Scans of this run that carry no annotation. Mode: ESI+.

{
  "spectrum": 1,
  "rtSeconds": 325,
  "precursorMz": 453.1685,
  "masses": [453.1648, 416.8495, 414.8571, 399.3589, 396.8456, 394.8175, 378.8394, 376.2002, 341.2434, 322.1570],
  "heights": [100, 6, 6, 5, 5, 6, 6, 5, 6, 5]
}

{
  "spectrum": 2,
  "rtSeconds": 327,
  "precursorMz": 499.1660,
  "masses": [499.1642, 471.1623, 437.1953, 251.0608, 233.0539, 217.0554, 185.0125, 125.9930, 124.9934, 119.0875],
  "heights": [100, 12, 10, 14, 12, 12, 11, 10, 16, 19]
}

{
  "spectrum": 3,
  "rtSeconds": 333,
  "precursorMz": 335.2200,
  "masses": [335.2187, 317.9355, 314.9320, 312.9283, 297.8992, 296.9091, 295.9140, 294.9184, 276.9094, 258.8987],
  "heights": [44, 21, 16, 38, 13, 13, 21, 100, 70, 27]
}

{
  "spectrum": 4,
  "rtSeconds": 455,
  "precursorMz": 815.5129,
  "masses": [815.5125, 750.6628, 680.6878, 504.0508, 482.2755],
  "heights": [100, 5, 5, 6, 6]
}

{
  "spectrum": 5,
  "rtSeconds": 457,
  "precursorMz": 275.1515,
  "masses": [257.9657, 252.9640, 234.9507, 234.0360, 232.9299, 231.9325, 217.9320, 216.9405, 198.9312, 180.9464],
  "heights": [16, 21, 100, 7, 11, 9, 9, 42, 31, 24]
}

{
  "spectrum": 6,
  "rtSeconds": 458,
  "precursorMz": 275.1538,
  "masses": [257.9676, 252.9647, 234.9525, 230.9316, 216.9428, 215.9133, 212.9198, 198.9322, 180.9503, 162.9370],
  "heights": [32, 22, 100, 23, 51, 15, 15, 41, 18, 15]
}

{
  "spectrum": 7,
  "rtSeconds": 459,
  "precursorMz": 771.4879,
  "masses": [771.4867, 709.0233, 627.5379, 601.2304, 590.4249, 502.0755, 428.8658, 391.2018],
  "heights": [100, 2, 2, 3, 3, 2, 2, 2]
}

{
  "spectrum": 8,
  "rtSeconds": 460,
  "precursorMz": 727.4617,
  "masses": [727.4603, 724.9310, 717.6131, 690.6738, 664.7584, 641.3444, 601.7769, 593.0660, 301.1504, 273.0320],
  "heights": [100, 1, 1, 2, 2, 3, 2, 1, 1, 2]
}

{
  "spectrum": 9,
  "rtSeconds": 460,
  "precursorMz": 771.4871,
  "masses": [771.4858, 685.3636, 675.4764, 598.2792, 314.1133],
  "heights": [100, 7, 4, 5, 4]
}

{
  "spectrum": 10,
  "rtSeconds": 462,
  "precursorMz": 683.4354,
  "masses": [683.4353, 653.9073, 598.3307, 597.3203, 557.3097, 463.2703, 419.2686, 392.8596, 331.1738, 186.0848],
  "heights": [100, 1, 1, 2, 1, 1, 1, 1, 1, 1]
}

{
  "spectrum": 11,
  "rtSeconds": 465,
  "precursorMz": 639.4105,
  "masses": [639.4078, 636.4630, 569.2103, 554.2913, 553.2977, 446.8709, 428.8543, 215.0868, 186.0856, 156.0763],
  "heights": [100, 1, 1, 1, 1, 1, 1, 1, 1, 1]
}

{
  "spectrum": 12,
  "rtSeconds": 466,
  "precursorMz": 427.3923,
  "masses": [427.3872, 364.9073, 363.8556, 359.8830, 339.8620, 335.8703, 325.3267, 324.3250, 290.9100, 191.2277],
  "heights": [17, 6, 6, 8, 6, 5, 21, 100, 5, 5]
}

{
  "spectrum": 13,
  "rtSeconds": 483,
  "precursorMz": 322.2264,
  "masses": [322.2269, 299.9072, 296.9338, 291.2368, 290.8985, 286.0665, 279.1591, 265.8919, 244.7617, 149.0139],
  "heights": [100, 26, 18, 15, 20, 22, 23, 15, 16, 20]
}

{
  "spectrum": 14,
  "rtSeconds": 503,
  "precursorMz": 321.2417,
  "masses": [321.2409, 308.9072, 301.1900, 299.9051, 295.2968, 291.8907, 290.8964, 268.9167, 233.9300, 212.9113],
  "heights": [100, 7, 6, 5, 7, 11, 10, 13, 7, 7]
}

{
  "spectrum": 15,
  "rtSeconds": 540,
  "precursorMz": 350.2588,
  "masses": [350.2583, 332.2175, 331.2119, 313.2008, 295.1937, 231.1436, 223.0504, 149.0129, 131.0012, 112.0279],
  "heights": [100, 6, 13, 18, 11, 29, 8, 11, 14, 25]
}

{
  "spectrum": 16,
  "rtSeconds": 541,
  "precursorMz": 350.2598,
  "masses": [350.2585, 332.2195, 331.2167, 313.2072, 295.1941, 231.1443, 223.0490, 149.0124, 131.0013, 112.0291],
  "heights": [100, 8, 11, 13, 11, 16, 15, 10, 12, 30]
}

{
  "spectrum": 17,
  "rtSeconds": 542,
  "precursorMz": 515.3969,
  "masses": [352.7590, 351.2635, 350.7593, 350.2556, 313.2065, 295.2012, 231.1404, 223.0488, 142.0263, 112.0280],
  "heights": [16, 16, 44, 100, 13, 11, 19, 17, 10, 34]
}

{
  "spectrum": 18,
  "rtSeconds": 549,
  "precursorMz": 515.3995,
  "masses": [515.3945, 387.2397, 351.2608, 350.7593, 350.2585, 331.2147, 313.2030, 295.1942, 231.1431, 223.0489],
  "heights": [24, 11, 11, 41, 100, 6, 8, 7, 16, 10]
}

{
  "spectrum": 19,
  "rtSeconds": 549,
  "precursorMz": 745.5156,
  "masses": [745.5101, 700.5073, 699.5056, 416.2375, 415.2355, 369.2320, 332.2187, 331.2161, 313.2053, 295.1951],
  "heights": [29, 20, 42, 23, 100, 20, 17, 72, 71, 73]
}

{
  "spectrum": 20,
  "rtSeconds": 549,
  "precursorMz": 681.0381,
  "masses": [516.8993, 516.3980, 515.8980, 515.3972, 354.2697, 353.2678, 351.2607, 350.7598, 350.2589, 231.1429],
  "heights": [2, 9, 22, 33, 18, 100, 5, 19, 38, 7]
}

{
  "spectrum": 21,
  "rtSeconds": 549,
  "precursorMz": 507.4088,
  "masses": [507.4022, 373.2634, 372.2675, 371.2624, 343.7702, 343.2697, 342.7693, 342.2693, 313.2696, 207.0709],
  "heights": [27, 15, 13, 51, 12, 33, 95, 100, 13, 26]
}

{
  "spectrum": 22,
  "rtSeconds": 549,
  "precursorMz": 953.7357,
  "masses": [953.7302, 625.4639, 624.4543, 623.4525, 387.2411, 369.2340, 331.2144, 313.2045, 311.1899, 295.1961],
  "heights": [39, 18, 43, 100, 17, 16, 24, 33, 17, 21]
}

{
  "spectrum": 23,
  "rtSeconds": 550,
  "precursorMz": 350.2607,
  "masses": [350.2585, 332.2195, 331.2146, 313.2050, 295.1942, 231.1426, 223.0492, 149.0116, 131.0014, 112.0281],
  "heights": [100, 2, 10, 12, 8, 4, 5, 3, 7, 5]
}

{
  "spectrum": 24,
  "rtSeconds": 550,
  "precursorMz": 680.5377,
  "masses": [516.4000, 515.8986, 515.3967, 387.2407, 354.2701, 353.2680, 351.2608, 350.7600, 350.2590, 231.1436],
  "heights": [6, 17, 25, 2, 15, 100, 3, 13, 35, 7]
}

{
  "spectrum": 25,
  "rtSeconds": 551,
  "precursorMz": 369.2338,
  "masses": [351.2593, 350.7589, 350.2581, 331.2157, 313.2054, 295.1950, 231.1429, 223.0482, 131.0013, 112.0276],
  "heights": [10, 51, 100, 10, 13, 8, 4, 7, 5, 5]
}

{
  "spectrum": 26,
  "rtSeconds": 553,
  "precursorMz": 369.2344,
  "masses": [351.2610, 350.7590, 350.2579, 331.2159, 313.2042, 295.1937, 231.1445, 223.0500, 131.0021, 112.0282],
  "heights": [13, 45, 100, 22, 17, 23, 7, 19, 22, 16]
}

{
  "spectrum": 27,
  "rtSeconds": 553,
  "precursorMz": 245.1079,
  "masses": [239.2350, 213.1400, 212.1357, 203.1307, 194.1246, 185.1190, 149.0114, 131.0014, 112.9888, 109.1006],
  "heights": [12, 5, 45, 100, 84, 38, 28, 38, 8, 9]
}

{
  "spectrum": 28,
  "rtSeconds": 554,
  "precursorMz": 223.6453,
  "masses": [212.1374, 203.2120, 203.1303, 194.1258, 189.1219, 185.1206, 166.9599, 149.0124, 131.0022, 98.9738],
  "heights": [32, 12, 57, 49, 12, 11, 10, 28, 100, 9]
}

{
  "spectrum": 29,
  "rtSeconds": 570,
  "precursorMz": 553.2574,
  "masses": [553.2579, 523.1047, 506.3566, 499.7827, 419.1771, 387.8456, 345.3289, 337.2081, 319.1970, 313.2147],
  "heights": [100, 7, 7, 6, 17, 7, 6, 9, 7, 6]
}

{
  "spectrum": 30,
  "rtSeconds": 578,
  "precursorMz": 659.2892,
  "masses": [659.2874, 607.3771, 565.7391, 478.2137, 391.1692, 363.8412],
  "heights": [100, 4, 5, 5, 7, 5]
}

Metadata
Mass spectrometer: maXis
Clinical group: chronic periodontitis
Method: C18 reversed-phase UPLC, maXis Q-TOF, positive ESI
Time: day 14 (visit 2)
Project: Periodontitis
MassIVE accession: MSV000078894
